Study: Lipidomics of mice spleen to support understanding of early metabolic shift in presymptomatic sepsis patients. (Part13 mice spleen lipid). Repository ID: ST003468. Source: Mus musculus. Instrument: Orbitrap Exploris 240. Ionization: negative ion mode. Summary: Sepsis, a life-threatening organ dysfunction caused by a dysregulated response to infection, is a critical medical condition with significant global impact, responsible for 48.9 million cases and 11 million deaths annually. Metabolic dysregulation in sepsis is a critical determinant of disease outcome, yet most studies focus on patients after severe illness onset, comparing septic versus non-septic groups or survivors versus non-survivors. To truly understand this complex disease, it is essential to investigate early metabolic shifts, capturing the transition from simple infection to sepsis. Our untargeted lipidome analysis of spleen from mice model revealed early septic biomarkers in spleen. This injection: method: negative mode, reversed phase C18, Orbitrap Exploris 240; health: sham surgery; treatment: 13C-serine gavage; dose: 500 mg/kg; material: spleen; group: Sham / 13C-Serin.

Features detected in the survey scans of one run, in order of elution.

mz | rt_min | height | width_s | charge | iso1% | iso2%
978.130 | 9.97 | 1.8e5 | 3 | - | - | -
958.070 | 9.97 | 1.7e5 | 9 | 1 | 76 | 53
352.853 | 9.97 | 1.6e5 | 4 | - | - | -
219.845 | 9.99 | 7.6e5 | 49 | - | - | -
221.842 | 10.00 | 5.1e5 | 49 | - | - | -
793.554 | 10.00 | 4.9e5 | 22 | - | - | -
257.819 | 10.03 | 2.1e5 | 32 | - | - | -
1019.181 | 10.05 | 5.0e5 | 11 | 1 | 94 | -
1097.198 | 10.05 | 3.8e5 | 11 | 1 | 94 | 85
255.822 | 10.05 | 2.0e5 | 34 | - | - | -
748.528 | 10.07 | 1.1e6 | 11 | 1 | 46 | -
1021.183 | 10.09 | 6.9e5 | 11 | 1 | 68 | 56
1046.200 | 10.09 | 2.1e5 | 11 | 1 | 88 | 84
1082.120 | 10.10 | 2.8e5 | 11 | 1 | 94 | 102
1100.197 | 10.10 | 2.4e5 | 9 | 1 | 53 | 21
750.536 | 10.10 | 1.7e5 | 11 | 1 | 29 | -
984.206 | 10.11 | 4.3e5 | 13 | 1 | 86 | 52
983.205 | 10.11 | 4.2e5 | 15 | - | - | -
945.183 | 10.11 | 1.6e5 | 11 | - | - | -
743.139 | 10.12 | 5.6e5 | 11 | 1 | 64 | 53
766.539 | 10.12 | 2.6e5 | 11 | 1 | 52 | 18
1053.167 | 10.13 | 2.8e5 | 15 | 1 | 92 | 86
817.158 | 10.13 | 2.0e5 | 10 | - | - | -
595.101 | 10.14 | 4.1e5 | 10 | 1 | 62 | 39
772.594 | 10.15 | 1.5e5 | 9 | 1 | 58 | -
878.143 | 10.16 | 7.4e5 | 9 | 1 | 55 | 24
970.192 | 10.16 | 6.1e5 | 9 | 1 | 48 | 18
1073.095 | 10.16 | 5.8e5 | 12 | - | - | -
1079.188 | 10.16 | 5.4e5 | 9 | - | - | -
1081.190 | 10.16 | 4.9e5 | 9 | - | - | -
1028.189 | 10.16 | 4.1e5 | 5 | 1 | 100 | 103
1036.117 | 10.16 | 3.8e5 | 9 | - | - | -
960.548 | 10.16 | 3.5e5 | 12 | - | - | -
1104.085 | 10.16 | 3.4e5 | 10 | - | - | -
1128.035 | 10.16 | 2.9e5 | 10 | - | - | -
1090.059 | 10.16 | 2.7e5 | 11 | - | - | -
833.600 | 10.16 | 2.2e5 | 11 | - | - | -
818.158 | 10.16 | 1.8e5 | 10 | 1 | 77 | -
966.565 | 10.16 | 1.8e5 | 11 | - | - | -
1011.205 | 10.16 | 1.7e5 | 8 | - | - | -
803.105 | 10.18 | 8.3e5 | 10 | - | - | -
1074.093 | 10.18 | 7.1e5 | 11 | 1 | 74 | 46
1001.171 | 10.18 | 3.8e5 | 9 | 1 | 101 | -
1012.205 | 10.18 | 1.9e5 | 7 | 1 | 93 | -
1003.170 | 10.19 | 4.6e5 | 9 | 1 | 69 | 50
724.528 | 10.19 | 2.5e5 | 11 | - | - | -
1028.536 | 10.19 | 2.0e5 | 11 | 1 | 65 | -
263.889 | 10.19 | 1.7e5 | 49 | - | - | -
1007.165 | 10.20 | 1.1e6 | 10 | 1 | 89 | 80
1072.095 | 10.20 | 6.7e5 | 11 | - | - | -
898.578 | 10.20 | 6.3e5 | 12 | 1 | 55 | -
1100.088 | 10.20 | 6.2e5 | 9 | 1 | 95 | 110
1138.063 | 10.20 | 5.0e5 | 11 | 1 | 75 | 62
1092.058 | 10.20 | 4.8e5 | 11 | 1 | 82 | 75
1037.118 | 10.20 | 4.6e5 | 9 | 1 | 85 | 62
1080.193 | 10.20 | 4.2e5 | 9 | - | - | -
1136.064 | 10.20 | 3.7e5 | 11 | 1 | 92 | -
1091.061 | 10.20 | 3.3e5 | 11 | - | - | -
1127.167 | 10.20 | 3.2e5 | 9 | 1 | 93 | 99
1082.192 | 10.20 | 2.8e5 | 9 | 1 | 54 | 32
806.104 | 10.20 | 2.4e5 | 11 | 1 | 52 | -
1129.035 | 10.20 | 2.2e5 | 10 | 1 | 88 | 61
1105.084 | 10.20 | 2.1e5 | 9 | 1 | 53 | 26
1126.035 | 10.20 | 1.9e5 | 10 | - | - | -
921.149 | 10.20 | 1.6e5 | 9 | - | - | -
922.150 | 10.20 | 1.6e5 | 7 | 1 | 82 | 43
341.049 | 10.21 | 2.7e5 | 73 | - | - | -
820.562 | 10.21 | 2.2e5 | 12 | - | - | -
961.552 | 10.21 | 1.9e5 | 11 | 1 | 40 | -
856.606 | 10.25 | 5.2e5 | 18 | 1 | 52 | 18
1139.154 | 10.26 | 3.1e5 | 10 | 1 | 93 | 89
1061.138 | 10.26 | 1.7e5 | 10 | 1 | 97 | -
953.121 | 10.27 | 4.1e5 | 13 | 1 | 92 | 85
1088.158 | 10.27 | 2.3e5 | 7 | 1 | 93 | 99
1198.029 | 10.30 | 7.2e5 | 8 | 1 | 84 | 77
1208.059 | 10.30 | 5.7e5 | 6 | 1 | 72 | 57
205.840 | 10.30 | 5.1e5 | 39 | - | - | -
1196.031 | 10.30 | 5.1e5 | 7 | 1 | 101 | -
1206.060 | 10.30 | 4.4e5 | 7 | 1 | 106 | -
1188.135 | 10.30 | 2.3e5 | 10 | 1 | 107 | 58
1216.089 | 10.30 | 2.1e5 | 5 | - | - | -
303.939 | 10.30 | 2.1e5 | 16 | - | - | -
1063.136 | 10.30 | 2.0e5 | 12 | 1 | 66 | -
313.968 | 10.30 | 2.0e5 | 29 | - | - | -
1188.001 | 10.30 | 1.8e5 | 7 | 1 | 76 | 71
1218.087 | 10.30 | 1.6e5 | 5 | 1 | 70 | -
1221.111 | 10.30 | 1.5e5 | 7 | 1 | 111 | 87
500.784 | 10.32 | 4.7e5 | 3 | - | - | -
469.781 | 10.32 | 3.5e5 | 3 | - | - | -
352.853 | 10.32 | 2.2e5 | 5 | - | - | -
217.866 | 10.33 | 3.5e5 | 47 | - | - | -
1187.135 | 10.33 | 2.3e5 | 10 | - | - | -
231.918 | 10.33 | 2.0e5 | 34 | - | - | -
1217.089 | 10.33 | 1.7e5 | 5 | - | - | -
231.932 | 10.33 | 1.6e5 | 6 | - | - | -
936.110 | 10.34 | 8.6e5 | 7 | 1 | 69 | 74
207.837 | 10.34 | 5.3e5 | 37 | - | - | -
215.868 | 10.34 | 5.2e5 | 47 | - | - | -
229.921 | 10.34 | 3.2e5 | 31 | - | - | -
946.135 | 10.34 | 2.0e5 | 7 | 1 | 68 | 62
209.834 | 10.34 | 1.9e5 | 34 | - | - | -
928.079 | 10.36 | 1.1e6 | 6 | 1 | 56 | 47
926.081 | 10.36 | 9.9e5 | 6 | 1 | 65 | -
918.051 | 10.36 | 3.8e5 | 5 | 1 | 66 | 67
916.053 | 10.36 | 2.4e5 | 6 | 1 | 82 | -
988.045 | 10.37 | 5.8e5 | 6 | 1 | 74 | 65
935.110 | 10.37 | 2.1e5 | 16 | - | - | -
917.185 | 10.38 | 9.7e5 | 6 | 1 | 84 | 65
774.544 | 10.38 | 2.2e5 | 14 | 1 | 50 | 23
903.152 | 10.39 | 5.6e5 | 7 | 1 | 78 | 69
1006.124 | 10.39 | 4.9e5 | 8 | 1 | 92 | 72
996.085 | 10.39 | 4.9e5 | 8 | 1 | 89 | 104
986.047 | 10.39 | 4.8e5 | 6 | 1 | 73 | -
924.077 | 10.39 | 4.0e5 | 7 | 1 | 56 | -
922.079 | 10.39 | 3.6e5 | 7 | 1 | 79 | -
1023.201 | 10.39 | 3.1e5 | 10 | - | - | -
372.901 | 10.39 | 1.7e5 | 40 | - | - | -
736.528 | 10.40 | 6.0e5 | 10 | 1 | 51 | 13
977.159 | 10.40 | 4.2e5 | 7 | 1 | 89 | 78
932.107 | 10.40 | 2.6e5 | 7 | 1 | 80 | 71
970.196 | 10.42 | 2.3e5 | 15 | - | - | -
943.183 | 10.43 | 2.4e5 | 10 | 1 | 87 | 106
1131.117 | 10.44 | 2.5e5 | 6 | - | - | -
972.200 | 10.44 | 1.7e5 | 6 | - | - | -
1014.199 | 10.44 | 1.6e5 | 6 | - | - | -
1085.128 | 10.45 | 1.1e6 | 9 | 1 | 97 | 98
762.565 | 10.45 | 3.3e5 | 9 | 1 | 57 | -
1129.112 | 10.45 | 2.9e5 | 23 | - | - | -
1071.146 | 10.45 | 2.7e5 | 14 | - | - | -
983.205 | 10.45 | 2.7e5 | 10 | 1 | 89 | -
1177.153 | 10.45 | 2.4e5 | 17 | - | - | -
1102.211 | 10.45 | 2.2e5 | 17 | - | - | -
889.196 | 10.46 | 3.4e5 | 6 | 1 | 73 | 59
1070.144 | 10.46 | 2.5e5 | 14 | - | - | -
1184.125 | 10.46 | 2.1e5 | 19 | - | - | -
1112.151 | 10.46 | 1.8e5 | 7 | - | - | -
1133.125 | 10.46 | 1.6e5 | 7 | - | - | -
727.107 | 10.47 | 6.8e5 | 8 | 1 | 74 | 62
1168.119 | 10.47 | 3.5e5 | 18 | - | - | -
1012.202 | 10.47 | 3.1e5 | 6 | - | - | -
507.121 | 10.47 | 2.8e5 | 9 | - | - | -
1148.196 | 10.47 | 1.6e5 | 5 | - | - | -
967.193 | 10.48 | 8.6e5 | 8 | 1 | 60 | -
461.116 | 10.48 | 7.3e5 | 8 | - | - | -
1101.213 | 10.48 | 5.0e5 | 18 | - | - | -
1137.246 | 10.48 | 4.9e5 | 13 | - | - | -
1032.470 | 10.48 | 3.2e5 | 13 | 1 | 65 | -
877.138 | 10.48 | 3.1e5 | 7 | 1 | 59 | -
851.510 | 10.48 | 2.8e5 | 12 | - | - | -
1103.116 | 10.48 | 2.5e5 | 21 | - | - | -
826.498 | 10.48 | 2.4e5 | 10 | - | - | -
865.509 | 10.48 | 2.3e5 | 10 | - | - | -
1068.222 | 10.48 | 2.1e5 | 5 | - | - | -
1062.231 | 10.48 | 2.1e5 | 8 | - | - | -
1147.082 | 10.48 | 2.1e5 | 9 | - | - | -
767.577 | 10.48 | 2.0e5 | 3 | - | - | -
1151.127 | 10.48 | 1.9e5 | 5 | - | - | -
671.099 | 10.48 | 1.8e5 | 9 | - | - | -
463.113 | 10.48 | 1.7e5 | 5 | - | - | -
789.613 | 10.48 | 1.7e5 | 12 | - | - | -
805.103 | 10.48 | 1.5e5 | 6 | - | - | -
789.144 | 10.49 | 4.7e5 | 9 | 1 | 79 | 59
316.076 | 10.49 | 4.5e5 | 9 | - | - | -
1145.198 | 10.49 | 3.1e5 | 15 | - | - | -
1069.217 | 10.49 | 2.6e5 | 17 | - | - | -
850.500 | 10.49 | 2.3e5 | 14 | - | - | -
1108.173 | 10.49 | 2.2e5 | 11 | - | - | -
880.520 | 10.49 | 2.1e5 | 12 | - | - | -
767.589 | 10.49 | 2.1e5 | 10 | - | - | -
1138.143 | 10.49 | 2.1e5 | 12 | - | - | -
1142.084 | 10.50 | 5.6e5 | 25 | - | - | -
803.195 | 10.50 | 2.7e5 | 11 | - | - | -
1094.441 | 10.50 | 2.6e5 | 13 | - | - | -
1029.143 | 10.50 | 2.6e5 | 9 | - | - | -
1141.231 | 10.50 | 2.6e5 | 12 | - | - | -
985.205 | 10.50 | 2.3e5 | 9 | - | - | -
730.106 | 10.50 | 2.2e5 | 6 | - | - | -
1185.123 | 10.50 | 1.9e5 | 6 | - | - | -
805.194 | 10.50 | 1.8e5 | 10 | - | - | -
980.459 | 10.50 | 1.7e5 | 10 | - | - | -
835.529 | 10.51 | 1.2e6 | 12 | 1 | 33 | -
902.513 | 10.51 | 7.1e5 | 11 | 1 | 53 | 20
1164.123 | 10.51 | 5.3e5 | 18 | 1 | 106 | -
1138.244 | 10.51 | 4.9e5 | 12 | - | - | -
1026.108 | 10.51 | 3.7e5 | 10 | 3 | 103 | -
1069.143 | 10.51 | 3.7e5 | 12 | - | - | -
203.074 | 10.51 | 3.5e5 | 10 | - | - | -
898.503 | 10.51 | 2.7e5 | 12 | - | - | -
462.116 | 10.51 | 2.7e5 | 6 | - | - | -
1043.175 | 10.51 | 2.2e5 | 9 | 1 | 72 | 102
954.457 | 10.51 | 1.8e5 | 12 | - | - | -
829.534 | 10.51 | 1.8e5 | 8 | - | - | -
227.495 | 10.51 | 1.7e5 | 12 | - | - | -
203.087 | 10.52 | 9.6e5 | 11 | - | - | -
964.483 | 10.52 | 8.6e5 | 12 | 1 | 49 | -
824.497 | 10.52 | 3.9e5 | 12 | 1 | 72 | -
1146.197 | 10.52 | 3.6e5 | 12 | 1 | 106 | -
1013.200 | 10.52 | 3.2e5 | 8 | - | - | -
1080.172 | 10.52 | 2.6e5 | 10 | - | - | -
1086.248 | 10.52 | 2.4e5 | 9 | 1 | 78 | -
